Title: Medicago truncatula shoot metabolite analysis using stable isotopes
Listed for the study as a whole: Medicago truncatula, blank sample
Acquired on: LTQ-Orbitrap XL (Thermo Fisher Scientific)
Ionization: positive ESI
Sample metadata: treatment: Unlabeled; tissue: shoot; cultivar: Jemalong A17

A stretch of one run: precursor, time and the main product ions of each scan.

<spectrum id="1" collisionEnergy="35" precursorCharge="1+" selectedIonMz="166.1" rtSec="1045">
<Mz>120.1 124.1 148.0 149.1</Mz>
<int>100 1 1 5</int>
</spectrum>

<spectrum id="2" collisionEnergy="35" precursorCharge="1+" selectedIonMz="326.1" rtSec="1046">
<Mz>105.0 127.1 231.1 248.9 266.1 273.0 281.0 291.0 308.3</Mz>
<int>3 2 19 13 1 16 1 100 1</int>
</spectrum>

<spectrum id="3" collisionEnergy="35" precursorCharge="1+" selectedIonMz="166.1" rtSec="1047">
<Mz>120.1 148.0 149.0</Mz>
<int>100 1 5</int>
</spectrum>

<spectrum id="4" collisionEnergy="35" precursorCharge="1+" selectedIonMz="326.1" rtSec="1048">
<Mz>105.0 127.1 231.0 249.0 266.1 273.1 290.9 292.0</Mz>
<int>3 2 19 13 2 15 100 3</int>
</spectrum>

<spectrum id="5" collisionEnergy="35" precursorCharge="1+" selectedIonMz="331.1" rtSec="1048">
<Mz>227.2 245.2 269.2 271.2 287.2 313.2</Mz>
<int>5 7 3 6 100 1</int>
</spectrum>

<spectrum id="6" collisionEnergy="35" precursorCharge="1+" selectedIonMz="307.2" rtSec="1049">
<Mz>215.2 243.2 261.2 262.2 289.1</Mz>
<int>48 100 1 8 3</int>
</spectrum>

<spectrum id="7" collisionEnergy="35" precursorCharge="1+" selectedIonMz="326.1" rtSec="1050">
<Mz>105.0 127.1 231.0 248.9 266.1 273.0 291.0 292.0</Mz>
<int>3 2 18 13 2 15 100 5</int>
</spectrum>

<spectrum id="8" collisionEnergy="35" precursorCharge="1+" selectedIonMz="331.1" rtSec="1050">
<Mz>227.2 245.2 269.3 271.1 287.2</Mz>
<int>4 8 2 6 100</int>
</spectrum>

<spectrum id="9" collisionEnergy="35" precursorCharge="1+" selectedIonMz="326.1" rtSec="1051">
<Mz>105.1 127.1 231.0 232.1 248.9 250.1 273.5 274.1 292.0 309.3</Mz>
<int>3 1 4 15 4 10 2 15 100 2</int>
</spectrum>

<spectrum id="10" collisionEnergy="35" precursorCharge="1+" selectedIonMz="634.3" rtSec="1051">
<Mz>326.3 473.5 500.9 562.4 590.0 590.7 602.9 615.9 616.5 622.0</Mz>
<int>39 34 35 39 45 49 45 52 62 100</int>
</spectrum>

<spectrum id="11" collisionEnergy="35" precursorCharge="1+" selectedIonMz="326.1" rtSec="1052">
<Mz>105.0 127.0 231.0 249.0 266.1 273.0 290.9 292.0</Mz>
<int>3 3 20 13 2 16 100 4</int>
</spectrum>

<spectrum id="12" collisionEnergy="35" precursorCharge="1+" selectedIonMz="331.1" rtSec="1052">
<Mz>227.2 245.2 269.1 271.1 287.2</Mz>
<int>4 6 3 6 100</int>
</spectrum>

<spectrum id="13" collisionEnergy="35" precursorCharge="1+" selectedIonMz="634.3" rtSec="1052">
<Mz>395.3 469.4 482.1 488.3 589.6 590.4 613.4 615.7 616.5 617.3</Mz>
<int>47 29 32 34 51 35 29 45 100 46</int>
</spectrum>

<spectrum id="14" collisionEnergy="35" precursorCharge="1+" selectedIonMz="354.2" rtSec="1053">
<Mz>228.2 290.9 309.0 310.2 312.4 313.4 330.2 331.2 336.1 337.1</Mz>
<int>12 24 43 93 18 8 54 9 100 22</int>
</spectrum>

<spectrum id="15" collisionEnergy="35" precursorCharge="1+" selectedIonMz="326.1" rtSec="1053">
<Mz>105.0 126.9 231.0 232.1 249.0 250.0 267.1 274.1 291.4 292.1</Mz>
<int>5 2 6 19 6 8 2 18 24 100</int>
</spectrum>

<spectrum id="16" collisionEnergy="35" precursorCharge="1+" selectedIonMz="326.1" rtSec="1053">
<Mz>105.0 127.1 231.0 248.5 249.1 266.1 273.1 290.9 292.0</Mz>
<int>3 3 18 3 10 1 15 100 3</int>
</spectrum>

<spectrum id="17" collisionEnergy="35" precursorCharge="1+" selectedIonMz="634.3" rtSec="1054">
<Mz>323.3 457.2 505.0 514.0 519.4 528.3 548.3 581.7 590.2 616.2</Mz>
<int>12 16 17 14 21 22 12 12 25 100</int>
</spectrum>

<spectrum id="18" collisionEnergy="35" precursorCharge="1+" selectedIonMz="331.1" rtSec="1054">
<Mz>227.2 245.2 269.2 271.2 287.1</Mz>
<int>4 6 3 7 100</int>
</spectrum>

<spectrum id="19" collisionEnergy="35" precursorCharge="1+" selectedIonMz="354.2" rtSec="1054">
<Mz>290.2 291.3 309.2 310.2 312.3 313.4 330.3 331.2 336.2 337.3</Mz>
<int>14 18 90 77 23 17 50 18 100 18</int>
</spectrum>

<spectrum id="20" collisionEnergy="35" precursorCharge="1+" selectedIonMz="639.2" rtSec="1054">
<Mz>331.3 347.4 373.3 485.1 509.2 551.1 553.2 579.2 595.3 621.2</Mz>
<int>100 16 49 8 13 68 15 8 12 9</int>
</spectrum>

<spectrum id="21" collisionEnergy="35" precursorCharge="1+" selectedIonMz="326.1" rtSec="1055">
<Mz>105.1 127.1 231.0 249.0 266.0 273.0 290.4 291.0 292.1</Mz>
<int>4 3 21 14 2 17 16 100 3</int>
</spectrum>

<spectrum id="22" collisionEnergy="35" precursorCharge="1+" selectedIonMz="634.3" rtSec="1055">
<Mz>458.2 473.5 512.7 543.5 548.3 589.6 595.0 610.1 616.1 625.5</Mz>
<int>19 18 22 16 17 16 19 26 100 20</int>
</spectrum>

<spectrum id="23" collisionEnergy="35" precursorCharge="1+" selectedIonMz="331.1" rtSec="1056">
<Mz>227.2 245.2 269.2 271.2 287.2</Mz>
<int>4 7 2 6 100</int>
</spectrum>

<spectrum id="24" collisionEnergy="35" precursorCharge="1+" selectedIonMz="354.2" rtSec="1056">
<Mz>290.3 291.2 294.3 309.1 310.3 312.2 330.0 331.0 336.2 337.2</Mz>
<int>16 19 10 72 48 49 49 23 100 20</int>
</spectrum>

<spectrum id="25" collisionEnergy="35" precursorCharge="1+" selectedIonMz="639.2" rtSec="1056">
<Mz>287.2 305.1 331.2 347.1 373.2 509.1 551.3 553.2 595.1 621.2</Mz>
<int>9 8 100 23 56 16 94 15 27 9</int>
</spectrum>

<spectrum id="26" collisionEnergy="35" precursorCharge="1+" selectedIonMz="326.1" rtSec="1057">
<Mz>105.0 127.1 231.0 248.3 249.0 266.2 273.1 290.4 291.0 292.1</Mz>
<int>3 2 20 2 14 2 17 12 100 5</int>
</spectrum>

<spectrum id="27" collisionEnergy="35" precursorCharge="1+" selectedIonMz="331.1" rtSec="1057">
<Mz>227.1 245.1 269.1 271.2 287.2</Mz>
<int>4 6 2 6 100</int>
</spectrum>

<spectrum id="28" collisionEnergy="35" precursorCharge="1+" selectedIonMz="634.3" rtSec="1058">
<Mz>459.8 503.1 548.3 571.6 588.1 589.5 609.1 616.2 624.1 624.9</Mz>
<int>20 20 19 48 37 69 22 100 19 30</int>
</spectrum>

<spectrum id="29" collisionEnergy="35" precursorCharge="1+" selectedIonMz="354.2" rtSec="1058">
<Mz>228.2 290.3 309.2 310.3 312.3 329.7 330.3 335.4 336.2 337.1</Mz>
<int>22 16 58 100 54 39 37 32 89 25</int>
</spectrum>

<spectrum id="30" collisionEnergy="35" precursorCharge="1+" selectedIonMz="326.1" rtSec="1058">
<Mz>105.1 231.3 232.2 248.9 250.0 273.1 274.1 291.3 292.0 309.2</Mz>
<int>3 8 14 6 11 2 18 12 100 3</int>
</spectrum>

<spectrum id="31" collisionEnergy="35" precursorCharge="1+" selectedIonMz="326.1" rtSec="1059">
<Mz>105.1 127.1 231.0 249.0 266.2 273.1 290.9 292.0 309.0</Mz>
<int>3 2 19 13 2 15 100 5 1</int>
</spectrum>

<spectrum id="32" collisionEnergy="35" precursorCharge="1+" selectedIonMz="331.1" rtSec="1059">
<Mz>227.2 245.1 269.2 271.2 287.2</Mz>
<int>4 7 3 5 100</int>
</spectrum>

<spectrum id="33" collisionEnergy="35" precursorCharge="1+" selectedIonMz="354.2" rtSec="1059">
<Mz>308.6 309.3 310.2 312.3 313.3 330.1 331.2 335.4 336.2 337.2</Mz>
<int>18 44 84 57 17 77 34 33 100 31</int>
</spectrum>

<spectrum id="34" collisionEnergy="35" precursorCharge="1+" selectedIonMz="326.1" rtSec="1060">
<Mz>165.0 231.1 232.1 249.0 250.1 274.1 284.1 291.4 292.1 309.1</Mz>
<int>3 11 16 5 12 19 3 23 100 10</int>
</spectrum>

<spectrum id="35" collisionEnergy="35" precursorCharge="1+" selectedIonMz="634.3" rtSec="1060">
<Mz>528.1 587.8 590.2 598.2 612.5 615.5 616.2 617.1 620.9 624.9</Mz>
<int>29 37 41 48 33 49 100 27 27 27</int>
</spectrum>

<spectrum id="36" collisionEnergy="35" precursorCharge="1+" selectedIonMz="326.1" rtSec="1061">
<Mz>105.1 127.0 231.0 248.3 249.1 266.1 273.1 290.4 291.0 292.1</Mz>
<int>4 3 23 3 13 2 17 14 100 6</int>
</spectrum>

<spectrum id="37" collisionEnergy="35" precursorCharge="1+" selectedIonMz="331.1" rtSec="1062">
<Mz>227.1 229.0 245.2 269.2 271.2 285.0 287.2 312.5 313.3</Mz>
<int>4 1 8 3 7 2 100 1 5</int>
</spectrum>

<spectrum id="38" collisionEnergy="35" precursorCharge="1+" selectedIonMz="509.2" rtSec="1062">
<Mz>170.0 270.2 302.2 320.3 352.2 367.2 377.3 477.2 491.1 492.3</Mz>
<int>5 11 18 5 51 7 7 100 28 12</int>
</spectrum>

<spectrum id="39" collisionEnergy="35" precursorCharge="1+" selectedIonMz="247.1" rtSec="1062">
<Mz>124.1 144.1 175.2 201.0 204.2 205.2 219.0 229.1 238.1</Mz>
<int>1 100 1 4 1 3 1 47 2</int>
</spectrum>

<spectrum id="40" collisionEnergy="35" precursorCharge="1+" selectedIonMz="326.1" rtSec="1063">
<Mz>105.1 127.0 231.0 249.0 266.1 273.0 290.9 308.3 309.2</Mz>
<int>3 3 21 16 2 16 100 2 1</int>
</spectrum>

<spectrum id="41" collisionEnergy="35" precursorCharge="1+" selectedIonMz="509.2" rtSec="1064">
<Mz>270.1 285.1 302.1 320.3 352.1 367.2 377.3 477.2 491.1 492.3</Mz>
<int>10 5 17 5 49 6 9 100 28 12</int>
</spectrum>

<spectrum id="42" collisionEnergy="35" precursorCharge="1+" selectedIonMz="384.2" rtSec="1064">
<Mz>207.2 303.0 321.1 339.3 340.2 353.2 365.7 366.4 367.2 374.8</Mz>
<int>100 52 48 85 76 43 67 78 74 54</int>
</spectrum>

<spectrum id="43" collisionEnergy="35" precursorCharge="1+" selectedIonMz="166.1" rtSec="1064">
<Mz>120.1 148.1 149.0</Mz>
<int>100 1 4</int>
</spectrum>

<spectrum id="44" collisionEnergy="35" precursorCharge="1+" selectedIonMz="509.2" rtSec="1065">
<Mz>270.3 302.2 320.3 352.1 367.2 377.2 465.2 477.2 491.1 492.2</Mz>
<int>12 16 6 52 7 7 6 100 31 11</int>
</spectrum>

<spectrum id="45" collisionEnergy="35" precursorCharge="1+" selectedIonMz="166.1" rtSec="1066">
<Mz>120.0 124.0 148.0 149.0</Mz>
<int>100 1 1 4</int>
</spectrum>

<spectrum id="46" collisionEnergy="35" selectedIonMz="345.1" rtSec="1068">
<Mz>327.2 345.1</Mz>
<int>100 10</int>
</spectrum>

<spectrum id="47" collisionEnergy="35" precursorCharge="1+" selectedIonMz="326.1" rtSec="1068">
<Mz>105.1 231.0 248.3 249.1 252.2 259.2 273.1 284.2 290.9 308.3</Mz>
<int>3 20 4 28 3 9 14 11 100 4</int>
</spectrum>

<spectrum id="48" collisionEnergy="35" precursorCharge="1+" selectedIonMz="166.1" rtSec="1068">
<Mz>120.1 149.1</Mz>
<int>100 4</int>
</spectrum>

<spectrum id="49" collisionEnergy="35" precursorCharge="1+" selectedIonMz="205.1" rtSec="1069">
<Mz>188.1</Mz>
<int>100</int>
</spectrum>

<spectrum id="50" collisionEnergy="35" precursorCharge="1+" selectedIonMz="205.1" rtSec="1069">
<Mz>188.1 189.1</Mz>
<int>100 8</int>
</spectrum>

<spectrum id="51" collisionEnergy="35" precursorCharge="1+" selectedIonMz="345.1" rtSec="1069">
<Mz>327.2 345.2</Mz>
<int>100 10</int>
</spectrum>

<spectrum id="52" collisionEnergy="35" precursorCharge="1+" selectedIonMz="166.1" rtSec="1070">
<Mz>120.0 124.1 148.0 149.1</Mz>
<int>100 1 2 5</int>
</spectrum>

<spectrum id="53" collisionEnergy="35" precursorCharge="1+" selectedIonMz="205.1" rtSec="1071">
<Mz>188.1 189.1</Mz>
<int>100 9</int>
</spectrum>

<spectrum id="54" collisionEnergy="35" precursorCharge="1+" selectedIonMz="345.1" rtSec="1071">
<Mz>327.2 345.2</Mz>
<int>100 10</int>
</spectrum>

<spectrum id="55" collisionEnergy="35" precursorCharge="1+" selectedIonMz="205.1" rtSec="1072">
<Mz>189.0</Mz>
<int>100</int>
</spectrum>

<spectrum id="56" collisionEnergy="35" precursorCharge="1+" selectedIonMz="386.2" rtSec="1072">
<Mz>145.1 163.0 217.0 237.0 240.9 259.0 277.0 294.9 332.8 368.8</Mz>
<int>7 17 5 47 5 35 8 100 5 21</int>
</spectrum>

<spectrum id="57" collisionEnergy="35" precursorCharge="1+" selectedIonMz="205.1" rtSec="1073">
<Mz>188.1 189.2</Mz>
<int>100 10</int>
</spectrum>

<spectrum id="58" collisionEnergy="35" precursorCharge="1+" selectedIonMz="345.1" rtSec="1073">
<Mz>327.3 345.2</Mz>
<int>100 10</int>
</spectrum>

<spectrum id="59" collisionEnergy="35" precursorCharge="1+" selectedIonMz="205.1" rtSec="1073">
<Mz>188.2 189.1</Mz>
<int>5 100</int>
</spectrum>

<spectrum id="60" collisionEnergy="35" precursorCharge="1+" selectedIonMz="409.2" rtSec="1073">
<Mz>146.1 188.1 205.1</Mz>
<int>3 31 100</int>
</spectrum>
